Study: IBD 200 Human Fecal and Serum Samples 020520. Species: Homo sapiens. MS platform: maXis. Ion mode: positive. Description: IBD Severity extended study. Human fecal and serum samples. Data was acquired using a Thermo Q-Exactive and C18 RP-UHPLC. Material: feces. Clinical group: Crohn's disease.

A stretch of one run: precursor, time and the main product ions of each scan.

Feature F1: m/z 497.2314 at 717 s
mz = np.array([90.977, 158.964, 164.080, 195.099, 209.079, 223.090, 226.952, 237.112, 293.135, 318.788])
h = np.array([72, 100, 10, 9, 9, 9, 48, 9, 8, 12])

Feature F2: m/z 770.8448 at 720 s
mz = np.array([90.977, 123.042, 158.961, 200.953, 216.921, 226.953, 237.111, 336.934, 362.928, 430.917])
h = np.array([15, 11, 8, 9, 13, 100, 11, 10, 48, 22])

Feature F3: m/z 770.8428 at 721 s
mz = np.array([158.964, 200.951, 216.924, 218.924, 226.952, 237.109, 295.148, 362.929, 430.914, 498.897])
h = np.array([26, 8, 11, 8, 100, 9, 8, 43, 22, 7])

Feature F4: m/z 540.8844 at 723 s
mz = np.array([137.059, 181.082, 200.952, 226.952, 237.109, 336.927, 404.917, 538.264, 539.249, 539.288])
h = np.array([8, 8, 100, 14, 12, 27, 8, 10, 9, 10])

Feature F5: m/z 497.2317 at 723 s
mz = np.array([90.976, 137.055, 158.964, 163.073, 193.082, 223.094, 226.951, 237.111, 251.134, 426.801])
h = np.array([72, 10, 100, 10, 16, 8, 73, 15, 11, 9])

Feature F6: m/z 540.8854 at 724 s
mz = np.array([123.040, 158.964, 200.953, 226.954, 237.108, 295.147, 336.929, 404.914, 538.269, 539.275])
h = np.array([22, 8, 100, 9, 7, 13, 32, 7, 8, 15])

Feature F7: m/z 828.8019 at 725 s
mz = np.array([226.952, 235.132, 284.921, 352.897, 362.925, 420.884, 422.885, 430.919, 488.874, 556.858])
h = np.array([100, 9, 9, 35, 27, 46, 12, 17, 14, 17])

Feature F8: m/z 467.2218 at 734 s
mz = np.array([90.976, 123.041, 181.083, 193.085, 209.078, 223.095, 237.109, 251.125, 293.136, 465.242])
h = np.array([36, 100, 39, 32, 32, 30, 79, 32, 28, 74])

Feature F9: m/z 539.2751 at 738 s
mz = np.array([64.977, 193.079, 200.952, 226.950, 237.109, 256.267, 283.264, 284.295, 295.149, 537.256])
h = np.array([8, 12, 100, 11, 16, 10, 8, 9, 8, 16])

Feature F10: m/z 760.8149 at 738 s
mz = np.array([90.977, 158.963, 200.950, 211.094, 216.922, 226.951, 352.896, 354.897, 362.923, 420.887])
h = np.array([14, 28, 13, 8, 39, 100, 22, 10, 11, 13])

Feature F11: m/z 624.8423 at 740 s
mz = np.array([80.949, 123.042, 158.963, 200.951, 216.926, 226.951, 477.984, 540.012, 622.030, 623.034])
h = np.array([4, 5, 5, 4, 15, 18, 4, 7, 100, 13])

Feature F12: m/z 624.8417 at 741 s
mz = np.array([90.977, 158.961, 216.921, 218.922, 226.950, 295.147, 540.007, 558.018, 622.029, 623.032])
h = np.array([7, 10, 21, 5, 36, 5, 7, 5, 100, 19])

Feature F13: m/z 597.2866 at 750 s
mz = np.array([90.977, 123.040, 158.964, 191.031, 200.952, 221.114, 226.951, 237.108, 295.159, 395.204])
h = np.array([23, 12, 31, 9, 100, 9, 40, 22, 10, 9])

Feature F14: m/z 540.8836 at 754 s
mz = np.array([123.042, 137.060, 195.101, 200.952, 226.955, 237.110, 253.141, 295.152, 336.927, 539.285])
h = np.array([14, 11, 11, 100, 13, 16, 9, 9, 20, 25])

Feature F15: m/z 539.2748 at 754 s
mz = np.array([64.977, 123.041, 195.099, 200.952, 237.112, 256.266, 281.139, 293.141, 311.293, 537.250])
h = np.array([18, 27, 14, 100, 21, 19, 12, 13, 21, 11])

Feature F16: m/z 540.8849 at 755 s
mz = np.array([64.976, 179.107, 200.952, 235.127, 251.126, 256.266, 267.120, 279.125, 311.294, 351.179])
h = np.array([10, 11, 100, 10, 12, 10, 10, 12, 19, 10])

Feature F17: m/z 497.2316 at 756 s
mz = np.array([90.977, 123.041, 158.964, 181.085, 197.078, 209.078, 226.951, 235.126, 295.149, 495.254])
h = np.array([59, 23, 100, 11, 10, 12, 79, 8, 8, 13])

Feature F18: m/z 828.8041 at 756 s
mz = np.array([158.968, 200.952, 216.923, 226.951, 294.937, 352.899, 362.936, 420.884, 422.882, 430.913])
h = np.array([18, 19, 29, 100, 13, 27, 20, 41, 12, 24])

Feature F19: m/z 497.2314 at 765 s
mz = np.array([90.977, 123.041, 158.964, 181.084, 209.079, 226.951, 251.128, 254.109, 295.149, 367.173])
h = np.array([100, 32, 100, 7, 9, 73, 10, 9, 7, 9])

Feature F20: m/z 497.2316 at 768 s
mz = np.array([90.977, 121.063, 123.041, 137.057, 158.964, 163.074, 179.067, 181.080, 195.099, 226.953])
h = np.array([94, 9, 17, 13, 100, 9, 8, 8, 11, 48])

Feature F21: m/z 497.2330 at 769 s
mz = np.array([90.976, 123.042, 158.964, 163.074, 178.095, 197.080, 226.951, 227.958, 235.133, 239.087])
h = np.array([75, 23, 100, 10, 7, 9, 61, 7, 7, 8])

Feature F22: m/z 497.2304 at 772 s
mz = np.array([90.977, 123.042, 137.057, 158.964, 181.084, 226.950, 237.105, 252.131, 295.113, 323.144])
h = np.array([90, 25, 9, 100, 17, 73, 17, 9, 10, 8])

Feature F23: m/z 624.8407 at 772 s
mz = np.array([90.978, 123.042, 158.964, 216.922, 218.920, 226.952, 477.985, 540.002, 622.029, 623.033])
h = np.array([7, 4, 12, 14, 4, 24, 6, 9, 100, 23])

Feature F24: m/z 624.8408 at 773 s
mz = np.array([90.977, 123.043, 158.965, 200.952, 216.923, 218.920, 226.952, 540.006, 622.031, 623.033])
h = np.array([6, 4, 6, 7, 10, 5, 20, 6, 100, 15])

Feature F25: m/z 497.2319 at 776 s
mz = np.array([90.977, 123.040, 158.964, 181.085, 193.082, 195.099, 209.080, 226.952, 237.109, 318.795])
h = np.array([56, 16, 100, 9, 11, 19, 12, 64, 11, 10])

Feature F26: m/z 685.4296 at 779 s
mz = np.array([123.042, 158.964, 193.083, 209.077, 216.922, 218.920, 226.952, 352.902, 683.630, 685.435])
h = np.array([8, 7, 5, 4, 10, 4, 21, 3, 5, 100])

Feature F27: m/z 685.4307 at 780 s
mz = np.array([123.041, 158.964, 200.952, 211.094, 216.924, 218.920, 226.952, 251.127, 683.633, 685.437])
h = np.array([4, 3, 3, 2, 11, 3, 14, 2, 2, 100])

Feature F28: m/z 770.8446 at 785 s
mz = np.array([158.963, 200.954, 223.100, 226.952, 294.939, 336.919, 362.927, 430.912, 498.903, 514.890])
h = np.array([8, 4, 3, 100, 9, 5, 36, 25, 8, 3])

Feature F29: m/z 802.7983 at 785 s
mz = np.array([90.976, 123.042, 158.965, 200.954, 226.951, 336.928, 362.928, 394.890, 430.916, 530.862])
h = np.array([15, 9, 31, 27, 100, 10, 28, 12, 20, 10])

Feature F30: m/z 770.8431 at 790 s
mz = np.array([90.976, 158.964, 226.951, 227.956, 294.938, 362.928, 363.930, 430.914, 431.909, 498.903])
h = np.array([5, 11, 100, 5, 7, 41, 4, 25, 2, 6])

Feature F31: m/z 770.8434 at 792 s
mz = np.array([90.976, 158.963, 226.951, 227.952, 294.939, 362.927, 363.928, 430.915, 498.897, 566.896])
h = np.array([4, 14, 100, 2, 7, 38, 3, 19, 4, 3])

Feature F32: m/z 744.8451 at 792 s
mz = np.array([195.104, 200.952, 226.952, 268.933, 336.927, 337.929, 404.914, 446.906, 472.903, 540.890])
h = np.array([4, 100, 28, 5, 78, 6, 37, 5, 19, 3])

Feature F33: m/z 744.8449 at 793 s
mz = np.array([158.965, 200.952, 226.951, 268.945, 336.927, 378.920, 404.914, 405.914, 472.902, 540.882])
h = np.array([9, 100, 22, 4, 79, 5, 35, 5, 13, 5])

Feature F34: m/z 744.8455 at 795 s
mz = np.array([90.979, 158.965, 200.956, 226.957, 336.934, 362.940, 404.925, 416.882, 472.913, 743.182])
h = np.array([8, 9, 100, 31, 93, 6, 23, 6, 24, 9])
